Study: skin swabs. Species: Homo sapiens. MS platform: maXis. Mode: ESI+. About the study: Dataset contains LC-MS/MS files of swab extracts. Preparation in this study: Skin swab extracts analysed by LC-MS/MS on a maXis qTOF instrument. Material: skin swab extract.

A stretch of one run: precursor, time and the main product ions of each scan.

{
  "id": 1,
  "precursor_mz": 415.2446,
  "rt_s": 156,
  "ions": [[133.0849,1000],[89.0590,586],[177.1126,548],[221.1377,385],[371.2235,173],[327.2000,121],[134.0871,116],[309.1937,106],[239.1485,96],[283.1712,86],[178.1158,54],[265.1643,50],[90.0644,40],[91.0650,39],[310.1912,39],[399.2271,37],[175.0944,36],[266.1676,35],[87.0423,34],[372.1996,33],[195.1185,32],[133.1085,32],[206.1015,30],[250.1644,29],[307.1798,28],[177.1958,28],[123.1147,26],[208.0896,25],[309.1645,25],[117.0916,25],[205.0168,23],[279.1255,23],[115.0374,23],[131.0685,23],[130.0820,22]]
}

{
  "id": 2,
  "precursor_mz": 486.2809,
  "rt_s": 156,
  "ions": [[442.2603,1000],[380.2295,701],[204.1233,609],[292.1764,522],[424.2505,403],[248.1435,373],[160.0913,326],[336.2033,295],[415.2572,285],[249.1530,268],[458.2905,214],[120.0772,191],[220.1608,189],[341.1206,178],[264.1908,173],[336.1725,173],[382.2349,164],[443.2681,164],[221.1345,162],[293.1789,159],[296.0338,159],[337.2056,157],[303.1115,150],[291.9093,148],[424.1852,148],[308.2055,141],[144.0616,135],[239.1442,130],[460.3039,126],[260.0704,121],[381.2269,119],[452.2449,119],[470.2577,119],[100.0727,117],[272.1613,106],[107.9679,104]]
}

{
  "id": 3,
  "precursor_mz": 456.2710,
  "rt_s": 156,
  "ions": [[306.1902,1000],[456.2773,957],[262.1642,933],[442.2599,537],[307.1876,313],[218.1345,304],[453.2071,291],[454.2166,291],[350.2168,237],[306.1486,226],[441.2502,203],[352.2161,186],[325.0503,181],[131.1305,179],[263.1686,175],[134.0399,163],[113.0619,159],[262.2341,159],[132.0991,154],[422.2230,146],[412.2433,136],[309.1292,116],[394.2500,114],[218.0487,110],[264.1602,110],[295.1774,98],[400.8944,94],[397.1067,89],[370.2442,87],[436.9716,87],[234.1734,85],[438.2809,83],[217.2218,78],[342.2271,78],[228.1202,72],[441.3138,72]]
}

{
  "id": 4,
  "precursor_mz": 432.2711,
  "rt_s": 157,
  "ions": [[415.2537,1000],[416.2572,220],[133.0861,163],[177.1113,116],[89.0589,44],[417.2569,42],[228.1199,32],[371.2256,29],[221.1378,27]]
}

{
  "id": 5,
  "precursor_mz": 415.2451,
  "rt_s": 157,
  "ions": [[415.2498,1000],[133.0869,379],[89.0576,324],[177.1097,271],[221.1363,235],[228.1194,137],[259.1572,99],[310.1904,80],[235.0524,75],[371.2237,73],[384.6926,70],[284.1769,67],[257.1129,62],[240.1588,53],[101.0676,51],[280.8709,47],[283.1628,46],[281.3074,44],[149.0075,43],[211.0482,43],[195.1235,43],[399.1640,41],[107.0920,36],[178.1144,30],[372.2220,28],[212.1074,12],[413.2795,12]]
}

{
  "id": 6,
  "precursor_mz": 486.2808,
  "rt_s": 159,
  "ions": [[486.2871,1000],[292.1759,465],[248.1502,431],[336.2010,218],[442.2698,170],[443.2560,142],[158.0795,135],[204.1242,127],[140.0679,123],[133.0807,121],[293.1640,113],[250.1611,112],[424.2641,107],[205.1258,104],[458.2928,103],[470.2587,94],[309.2127,93],[114.0858,90],[206.1341,87],[431.0641,87],[234.0238,84],[186.0962,81],[352.2427,80],[415.2784,79],[467.1006,79],[233.1723,78],[238.0602,76],[270.8221,76],[144.0645,73],[276.1417,73],[364.0582,73],[468.3145,72],[442.2215,71],[429.1568,70],[264.1761,68],[466.2267,67]]
}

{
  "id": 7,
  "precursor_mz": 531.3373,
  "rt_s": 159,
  "ions": [[486.2878,1000],[516.3065,507],[292.1749,425],[336.2057,394],[487.2996,350],[366.2111,274],[204.1202,251],[458.2959,199],[110.0825,190],[190.1050,167],[198.1663,153],[455.2754,153],[388.1464,146],[488.3071,145],[514.2919,136],[329.2112,130],[227.1118,123],[414.2334,123],[169.0994,122],[293.1772,120],[278.1472,118],[308.2055,117],[278.1645,110],[487.1495,110],[285.1749,108],[318.0833,105],[440.2787,103],[496.2755,103],[454.2532,100],[470.2840,100],[339.1552,99],[437.7807,92],[444.9859,92],[457.2848,92],[322.1866,87],[469.9265,87]]
}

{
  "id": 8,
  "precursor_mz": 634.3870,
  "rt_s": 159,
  "ions": [[634.3959,1000],[171.1230,106],[579.0546,88],[264.1880,87],[632.3392,84],[142.0948,80],[130.0499,75],[271.1679,74],[393.0853,74],[329.2115,73],[388.2532,73],[285.1390,72],[120.0814,71],[195.1008,71],[490.0786,71],[547.2352,71],[230.0744,69],[228.1339,67],[296.1213,67],[631.3643,63],[185.0388,62],[408.0535,62],[434.2203,60],[244.0921,58],[396.2643,56],[632.3835,56],[418.2093,55],[243.1376,54],[332.0053,52],[368.9758,50],[600.0348,49],[620.3104,40],[494.2474,38],[544.0839,38],[336.9688,34],[356.8905,19]]
}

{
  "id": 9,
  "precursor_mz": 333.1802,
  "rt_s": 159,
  "ions": [[172.0375,1000],[303.8433,1000],[214.1041,991],[226.0861,972],[257.2500,823],[256.1531,775],[317.2043,748],[242.0715,682],[269.1299,654],[281.0457,635],[172.8685,570],[322.2241,542]]
}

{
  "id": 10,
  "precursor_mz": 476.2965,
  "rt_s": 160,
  "ions": [[459.2793,1000],[460.2827,290],[133.0851,250],[177.1130,102],[89.0580,65],[415.2579,48],[461.2889,25],[221.1387,24],[175.0957,22],[309.1901,22]]
}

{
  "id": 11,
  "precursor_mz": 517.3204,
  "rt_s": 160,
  "ions": [[500.3030,1000],[218.1374,604],[306.1988,561],[350.2152,467],[262.1658,429],[174.1105,412],[394.2430,386],[501.3040,352],[482.2930,213],[458.3046,177],[175.1138,155],[283.1733,146],[395.2451,145],[219.1476,137],[472.2856,132],[309.2259,122],[319.1897,106],[459.2861,106],[408.2247,105],[131.0692,94],[378.9151,91],[484.2980,90],[133.0898,89],[228.1118,85],[218.1090,83],[306.0428,83],[502.3114,83],[261.0598,78],[146.0738,76],[222.0181,75],[308.1828,74],[365.1335,71],[176.1244,66],[499.2751,63],[307.1957,60],[451.2467,59]]
}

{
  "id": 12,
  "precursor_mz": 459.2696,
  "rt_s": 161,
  "ions": [[133.0853,1000],[177.1104,660],[89.0585,361],[221.1368,271],[415.2506,193],[265.1646,181],[134.0909,174],[443.2614,140],[175.0918,90],[309.1942,87],[371.2246,86],[353.2131,48],[178.1143,48],[397.2503,46],[239.1473,46],[295.1969,45],[338.2249,41],[416.2609,40],[354.2217,39],[412.2446,37],[294.1930,36],[86.0528,34],[283.1779,33],[240.1528,31],[195.0983,31],[382.2510,31],[342.9890,30],[87.0441,29],[393.1960,29],[328.2075,28],[179.1192,28],[190.0537,28],[444.2278,28],[296.1979,27],[89.0963,26],[284.1865,26]]
}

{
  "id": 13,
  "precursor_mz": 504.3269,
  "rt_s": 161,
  "ions": [[459.2778,1000],[133.0840,193],[460.2832,186],[177.1124,165],[486.2924,134],[89.0591,91],[371.2222,65],[175.0935,59],[415.2597,53],[265.1617,53],[218.1348,46],[476.0623,36],[134.0887,35],[131.0687,34],[204.1384,32],[350.2142,31],[266.1713,29],[103.0748,29],[223.1521,28],[458.3097,27],[487.3013,26],[179.1286,25],[461.2729,25],[487.2418,24],[221.1359,23],[441.2576,22],[147.0459,21],[459.4233,21],[263.1595,21],[459.2276,20],[152.0095,20],[242.1486,20],[308.1978,20],[410.1532,20]]
}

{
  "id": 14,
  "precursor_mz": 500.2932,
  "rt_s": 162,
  "ions": [[306.1928,1000],[262.1640,573],[350.2171,563],[218.1389,419],[486.2822,361],[263.1622,331],[459.2831,318],[438.2647,236],[498.2418,196],[174.1208,134],[177.1168,122],[497.2361,122],[267.0160,118],[307.1914,109],[482.2954,101],[351.2198,86],[222.1611,81],[260.1546,73],[89.0589,72],[395.2327,72],[297.2332,66],[463.2356,62],[317.2191,60],[371.2400,59],[380.2172,59],[440.2656,59],[115.0725,54],[352.2268,50],[394.2492,50],[456.2619,49],[483.2922,48],[458.3036,44],[297.2054,43],[318.0434,42],[309.9785,42],[438.8929,34]]
}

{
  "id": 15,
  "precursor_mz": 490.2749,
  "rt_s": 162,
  "ions": [[473.2539,1000],[133.0847,376],[443.2559,300],[474.2589,289],[103.0352,216],[475.2585,204],[191.0891,150],[443.3035,143],[474.3097,143],[131.0770,132],[459.2567,127],[229.1253,124],[147.0610,123],[427.0382,118],[483.3091,118],[103.0527,114],[175.0916,113],[460.2956,110],[401.1996,99],[89.0558,95],[201.1079,95],[265.1689,92],[488.2845,90],[105.0685,88],[221.1311,83],[410.1832,81],[456.2285,79],[264.1276,69],[472.2715,69],[208.1213,66],[311.9492,59],[390.8984,54],[263.1172,48],[390.7761,48],[473.9478,48],[473.5299,47]]
}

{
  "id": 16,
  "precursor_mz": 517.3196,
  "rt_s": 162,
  "ions": [[500.3051,1000],[218.1387,666],[262.1647,633],[350.2128,432],[501.3105,341],[394.2383,251],[306.1917,206],[307.1892,143],[473.2786,115],[473.2451,105],[133.0898,103],[262.2117,101],[263.1752,101],[482.2895,89],[338.1965,83],[502.3077,82],[344.1462,77],[438.2685,75],[174.1334,74],[351.2267,74],[484.2174,74],[160.0951,70],[500.4476,68],[195.1475,66],[237.0578,65],[382.0104,61],[287.0329,58],[204.1208,57],[503.2978,57],[394.3600,55],[395.2465,55],[274.1735,54],[225.1067,52],[219.1341,51],[391.7846,51],[147.0642,49]]
}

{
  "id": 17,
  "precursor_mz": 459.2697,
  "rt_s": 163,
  "ions": [[133.0854,1000],[177.1114,698],[89.0598,359],[221.1398,185],[131.0665,146],[309.1894,144],[178.1141,105],[265.1629,93],[415.2542,75],[99.0422,71],[239.1528,53],[133.1412,51],[443.2515,49],[397.1691,47],[130.0804,46],[266.1632,46],[425.2405,46],[175.0901,45],[133.1154,45],[415.3132,44],[159.1008,42],[265.2426,42],[353.2196,42],[166.9795,40],[117.0838,38],[441.2290,38],[134.0975,36],[372.2303,35],[381.2381,34],[267.1886,34],[308.1767,33],[256.1094,32],[440.2399,31],[206.1383,30],[279.0828,30],[136.0727,29]]
}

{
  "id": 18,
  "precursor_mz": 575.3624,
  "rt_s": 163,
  "ions": [[530.3153,1000],[292.1735,266],[248.1483,235],[531.3162,210],[336.1970,185],[380.2262,145],[560.3310,126],[502.3207,87],[204.1225,71],[532.3350,59],[293.1771,51],[264.1785,35],[352.2340,33],[575.3684,33],[322.1816,32],[278.1545,30],[424.2608,30],[105.0773,30],[381.2259,28],[454.2728,27],[390.2284,27],[503.3248,27],[337.2066,25],[120.0767,24],[198.1337,24],[560.2674,23],[512.3273,22],[176.1320,22],[234.1455,21],[530.3894,21],[423.2503,21],[190.1079,20],[485.0123,20]]
}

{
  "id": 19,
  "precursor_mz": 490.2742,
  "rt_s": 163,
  "ions": [[473.2568,1000],[103.0362,219],[474.2674,157],[133.0878,155],[175.0953,135],[177.1098,125],[475.2529,99],[207.1246,75],[129.0966,71],[255.1146,69],[147.0661,68],[131.0685,64],[119.0735,59],[487.2866,59],[164.0937,54],[473.3309,54],[445.2771,53],[429.2318,52],[121.0882,51],[173.1303,45],[434.7111,44],[328.2087,43],[309.1907,40],[459.2841,39],[104.0390,38],[323.1536,37],[475.0878,35],[476.2590,35],[244.0018,34],[251.0224,31],[430.1943,31],[412.2580,30],[353.2154,29],[235.1112,28],[443.2534,28],[428.9494,26]]
}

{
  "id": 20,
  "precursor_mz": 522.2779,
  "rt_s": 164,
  "ions": [[519.3146,1000],[253.0962,517],[514.5555,483],[520.3184,444],[439.2612,434],[424.5030,424],[519.2406,424],[486.2791,395],[474.2657,351],[367.2006,332],[303.1321,327],[222.1257,322],[219.0358,312],[330.1825,298],[177.1130,293],[284.8461,278],[351.0270,268],[107.0863,263],[502.1997,210],[475.2632,141],[511.5304,78]]
}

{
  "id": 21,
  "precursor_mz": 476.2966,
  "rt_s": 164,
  "ions": [[459.2790,1000],[133.0850,278],[460.2863,254],[177.1134,152],[473.2494,105],[474.2555,65],[474.2901,55],[434.2196,50],[89.0524,48],[147.0634,47],[328.1979,47],[353.2118,46],[228.1203,45],[461.2898,45],[309.1895,44],[384.1741,41],[212.0094,38],[451.1517,36],[221.1389,35],[456.7505,34],[222.1444,32],[103.0367,32],[235.1148,30],[245.0842,29],[423.1488,29],[222.0889,27],[239.1380,27],[173.1483,27],[175.0986,27],[416.2680,26],[360.2484,26],[191.0863,26],[362.2058,26],[309.0391,25],[377.1558,24],[265.1640,24]]
}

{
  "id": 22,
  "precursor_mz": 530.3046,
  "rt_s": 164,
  "ions": [[292.1763,1000],[264.1743,319],[487.2894,257],[396.6577,201],[380.2298,189],[337.2128,188],[248.1431,180],[486.2949,169],[294.8993,156],[204.1358,154],[336.2163,148],[291.1758,141],[433.1673,141],[186.1087,130],[336.1928,118],[411.0518,113],[512.3120,111],[394.9778,107],[485.2896,103],[502.3080,101],[337.1820,99],[473.1964,98],[228.1164,96],[286.1207,96],[464.9085,92],[513.3056,92],[353.2398,84],[424.2499,84],[489.2113,83],[400.1778,79],[419.7753,71],[133.0548,69],[452.1821,68],[516.2584,56],[382.2415,41],[337.0410,39]]
}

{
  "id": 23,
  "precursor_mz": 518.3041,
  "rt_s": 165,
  "ions": [[133.0863,1000],[500.3088,971],[473.2466,583],[504.3175,511],[262.1664,472],[265.0948,335],[503.3029,322],[410.0720,293],[499.3556,273],[220.1581,264],[239.1469,260],[228.1192,257],[474.2695,254],[474.0220,244],[195.1142,241],[472.3202,241],[283.1091,238],[243.1211,225],[212.0984,221],[306.0740,218],[352.1713,215],[501.3353,212],[167.0099,208],[202.1216,208],[455.1982,186],[503.3369,182],[177.1101,169],[441.2324,169],[377.2286,156],[481.1861,147],[408.2487,107],[509.9729,104],[484.4075,85],[516.2952,81],[502.2454,78],[505.3534,72]]
}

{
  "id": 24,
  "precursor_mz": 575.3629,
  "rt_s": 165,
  "ions": [[530.3171,1000],[292.1731,584],[560.3412,410],[336.1932,377],[248.1457,317],[278.1613,293],[215.0128,255],[212.0589,229],[531.3210,223],[268.0698,221],[160.0957,213],[505.1969,205],[232.1112,203],[201.1697,192],[291.0371,187],[483.2390,187],[517.2250,182],[572.2504,182],[308.2023,179],[544.3326,177],[167.1095,174],[242.0480,171],[561.3207,171],[462.2612,169],[502.3486,169],[542.3116,169],[565.6671,166],[529.2845,164],[86.0619,161],[357.1767,161],[327.1990,153],[176.1230,148],[440.1369,143],[512.2913,143],[322.1798,138],[214.1358,127]]
}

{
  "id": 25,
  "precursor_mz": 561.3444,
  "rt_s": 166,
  "ions": [[544.3298,1000],[350.2151,484],[306.1917,395],[174.1118,394],[438.2693,372],[262.1626,367],[394.2441,356],[218.1352,310],[545.3335,183],[306.1498,113],[546.3337,108],[263.1782,99],[351.2122,96],[440.2872,91],[503.3325,83],[438.3297,72],[352.2233,72],[526.3174,70],[164.9191,67],[353.7075,65],[399.0616,65],[95.0484,62],[219.1378,62],[307.1875,61],[187.0899,59],[324.1874,58],[130.0431,57],[220.1382,57],[300.7122,53],[211.0975,52],[538.2536,52],[500.2663,51],[502.3260,51],[545.2030,51],[155.9848,51],[317.1114,51]]
}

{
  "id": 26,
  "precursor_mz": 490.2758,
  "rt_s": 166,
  "ions": [[473.2614,1000],[133.0832,754],[452.0865,602],[452.8030,483],[235.1187,449],[324.0854,445],[103.0329,407],[116.0682,343],[191.0884,343],[101.0764,339],[296.8639,318],[287.1946,309],[435.2244,305],[442.9706,297],[409.9683,280],[219.0740,271],[398.2479,271],[459.2763,271],[443.7662,267],[427.2613,263],[488.3002,263],[408.2580,259],[421.1730,259],[457.2881,259],[163.0962,254],[346.8861,254],[210.1037,246],[305.1528,246],[309.1862,246],[217.0990,233],[474.2771,233],[488.0929,225],[412.1954,216],[474.1634,216],[472.2181,203],[430.2416,157]]
}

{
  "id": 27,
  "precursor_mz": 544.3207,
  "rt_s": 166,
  "ions": [[350.2190,1000],[218.1379,774],[394.2474,641],[306.1886,617],[174.1139,476],[262.1661,416],[542.2753,279],[482.2796,211],[395.2493,196],[541.2594,194],[438.2651,173],[526.3168,172],[305.1411,158],[219.1621,150],[503.3212,148],[530.3124,130],[424.9736,118],[263.1609,114],[484.2959,108],[287.0114,105],[289.1244,105],[338.0351,105],[306.1574,99],[538.0426,94],[500.3022,93],[248.1469,90],[140.0697,86],[509.9984,86],[292.1730,85],[523.9438,83],[293.2054,81],[455.9948,81],[529.2580,81],[239.0815,79],[351.2152,79],[262.2115,78]]
}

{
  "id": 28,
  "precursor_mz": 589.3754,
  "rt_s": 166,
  "ions": [[574.3403,1000],[544.3337,295],[380.2229,206],[575.3470,202],[424.2518,180],[248.1476,178],[292.1727,151],[306.1931,132],[350.2183,124],[394.2428,124],[336.2042,124],[160.0949,122],[307.1909,117],[546.3547,103],[262.1573,99],[468.2867,88],[204.1229,83],[586.8038,82],[220.1530,75],[545.3279,75],[218.1361,66],[230.1392,62],[351.2206,53],[206.1303,51],[439.2700,50],[526.3246,49],[167.0854,43],[525.2881,43],[161.1331,42],[361.1455,41],[574.4396,41],[171.1108,40],[512.3071,39],[174.1074,38],[425.2547,38],[431.1959,38]]
}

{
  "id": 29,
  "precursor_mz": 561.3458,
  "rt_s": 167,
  "ions": [[544.3298,1000],[306.1894,629],[350.2159,577],[262.1635,524],[545.3353,512],[218.1350,448],[394.2453,342],[307.1947,167],[351.2186,124],[395.2527,115],[503.3097,92],[352.2377,69],[196.0939,66],[546.3467,62],[518.2550,61],[271.0764,61],[219.1140,58],[526.3229,57],[169.0940,56],[174.0742,56],[350.1617,56],[364.1951,53],[182.1115,52],[263.1668,52],[473.4464,49],[219.1339,48],[502.3271,47],[505.3145,47],[103.0357,43],[517.2862,43],[303.1434,42],[546.3055,42],[559.2852,42],[559.3350,41],[178.0955,40],[438.2735,39]]
}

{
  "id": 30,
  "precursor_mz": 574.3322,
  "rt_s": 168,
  "ions": [[292.1754,1000],[424.2585,676],[336.1985,649],[380.2301,624],[248.1496,384],[264.1799,318],[468.2812,226],[337.1945,207],[204.1208,185],[293.1766,160],[160.1017,134],[381.2350,134],[338.2142,133],[249.1526,132],[546.3624,123],[542.8334,117],[530.3171,116],[204.1692,111],[303.1705,111],[464.8075,111],[502.3225,111],[558.2960,111],[176.1286,107],[425.2538,106],[559.3046,100],[144.0634,99],[371.1833,99],[177.1067,93],[116.0688,91],[432.1450,91],[308.2042,86],[558.3248,84],[503.3272,82],[511.2177,81],[404.9601,80],[131.0885,77]]
}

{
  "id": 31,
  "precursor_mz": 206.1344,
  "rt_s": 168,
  "ions": [[188.1305,1000],[102.0552,476]]
}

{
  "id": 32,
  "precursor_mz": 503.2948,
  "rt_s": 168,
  "ions": [[133.0856,1000],[177.1123,723],[89.0594,422],[265.1645,260],[221.1392,243],[487.2864,217],[459.2794,137],[175.1237,124],[283.1717,114],[415.2542,104],[178.1104,101],[239.1441,98],[456.2786,87],[327.2060,85],[91.0713,84],[371.2227,83],[441.2627,83],[309.1866,81],[426.2638,74],[352.2388,71],[397.2456,70],[500.7787,68],[218.1391,66],[90.0620,65],[339.1644,63],[353.2120,63],[87.0480,58],[458.2198,58],[131.0699,57],[284.1798,57],[338.2187,57],[257.0473,56],[443.2740,56],[414.2712,53],[500.2907,51],[175.0938,49]]
}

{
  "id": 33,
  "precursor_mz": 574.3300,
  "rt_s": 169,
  "ions": [[292.1767,1000],[380.2265,924],[336.2008,777],[248.1469,626],[558.3125,417],[293.1804,378],[531.3161,318],[530.3083,284],[546.3514,281],[558.2648,245],[424.2591,198],[381.2217,183],[160.1009,178],[281.1621,175],[352.2348,172],[338.2271,170],[216.0177,144],[264.1988,142],[425.2582,142],[144.0647,140],[204.1264,140],[207.1156,137],[556.3412,137],[310.1814,133],[243.1240,126],[496.1354,122],[171.0793,120],[468.3040,119],[405.0428,117],[394.2549,112],[264.1735,108],[541.0524,108],[263.1360,106],[483.1529,103],[176.1259,101],[469.1743,98]]
}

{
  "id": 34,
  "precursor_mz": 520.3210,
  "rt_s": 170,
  "ions": [[503.3094,1000],[504.3084,225],[133.0850,174],[235.1179,161],[518.2561,112],[89.0567,91],[192.9214,91],[426.0814,89],[87.0422,84],[503.2200,82],[265.1550,77],[384.0469,76],[497.0019,72],[367.1475,70],[131.0742,69],[371.2344,67],[210.0481,66],[384.2265,66],[378.2113,64],[482.2884,64],[507.4894,64],[265.2064,63],[175.1103,61],[239.0882,60],[459.2883,59],[243.8796,59],[421.1193,59],[505.3154,56],[485.3367,54],[518.3699,54],[313.1337,53],[391.1823,52],[279.0985,51],[463.1002,48],[239.1445,48],[479.0397,48]]
}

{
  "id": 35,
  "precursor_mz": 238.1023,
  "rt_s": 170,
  "ions": [[192.1015,1000],[120.0805,827],[238.1047,633],[166.0834,260],[91.0578,85],[192.0752,83],[149.0605,81],[123.1131,66],[197.0466,63],[197.1270,52],[121.0812,51],[193.1049,47],[216.8131,22]]
}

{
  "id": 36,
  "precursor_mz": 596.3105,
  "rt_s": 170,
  "ions": [[593.3885,1000],[189.1263,517],[578.1176,507],[157.1010,493],[181.0829,493],[359.4399,474],[498.1909,459],[209.1649,440],[360.0080,435],[451.0521,373],[121.0658,354],[503.2960,354],[420.1397,349],[282.0669,316],[347.1316,316],[389.0877,301],[542.9482,297],[576.3521,297],[528.3101,292],[191.0701,277],[594.3847,277],[135.1167,268],[357.0486,268],[244.2121,263],[270.0441,263],[341.8920,263],[443.2738,258],[540.0325,258],[370.2311,234],[264.9577,230],[548.3326,230],[393.1760,215],[594.2825,196],[323.1119,182],[282.9209,177],[384.1657,177]]
}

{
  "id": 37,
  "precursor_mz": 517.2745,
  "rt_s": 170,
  "ions": [[503.3131,1000],[133.0837,583],[219.1392,468],[386.2261,453],[277.0626,449],[177.1102,417],[163.0945,412],[213.1077,398],[205.0960,393],[413.1024,380],[452.1643,375],[500.0703,375],[133.0616,361],[246.0429,333],[372.2277,329],[232.8690,319],[514.2916,319],[326.2420,315],[326.1876,306],[380.0492,296],[260.0913,292],[259.0497,287],[279.1252,278],[344.2348,264],[365.2148,259],[397.2465,250],[436.2495,250],[140.0717,245],[392.0288,231],[374.0279,227],[341.0698,222],[453.2311,213],[394.2455,199],[506.8929,185],[397.2003,171],[420.0239,171]]
}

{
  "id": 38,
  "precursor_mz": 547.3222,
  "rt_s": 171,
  "ions": [[133.0856,1000],[177.1122,455],[89.0576,300],[221.1371,265],[309.1893,228],[103.0390,167],[265.1672,139],[327.2018,139],[459.2823,104],[177.1351,100],[131.0678,95],[134.0933,92],[397.2418,88],[354.2163,84],[133.1096,82],[387.0511,79],[235.1193,79],[219.1197,75],[531.2640,68],[539.4838,67],[133.0603,59],[500.3126,58],[415.2501,57],[87.0422,56],[423.2388,54],[283.1701,52],[308.1967,48],[341.2021,48],[175.0918,46],[425.2608,46],[529.3029,46],[522.2646,45],[503.2976,45],[460.3629,43],[344.2309,43],[355.2438,43]]
}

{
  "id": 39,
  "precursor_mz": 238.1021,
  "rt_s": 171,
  "ions": [[120.0796,1000],[192.1033,795],[193.1047,249],[166.0903,166],[167.0958,151],[220.1031,108],[121.0837,106],[103.0534,90],[203.1533,90]]
}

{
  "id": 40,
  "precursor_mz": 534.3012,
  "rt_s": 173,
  "ions": [[514.3132,1000],[321.2113,509],[276.1822,495],[364.2436,482],[320.2044,468],[351.1918,413],[502.3038,404],[342.1909,381],[282.1189,372],[532.3306,358],[370.2497,349],[371.2221,330],[509.7866,330],[206.1393,326],[220.1557,321],[217.1039,312],[457.2122,307],[234.0141,303],[447.9429,284],[408.2567,266],[456.2828,261],[522.0687,252],[500.1619,239],[517.3179,234],[261.1285,225],[497.3105,225],[436.2419,206],[382.1977,202],[294.1898,197],[282.0766,188],[516.3175,179],[501.2965,156],[532.2784,133],[286.1058,101],[205.2175,92],[511.2564,83]]
}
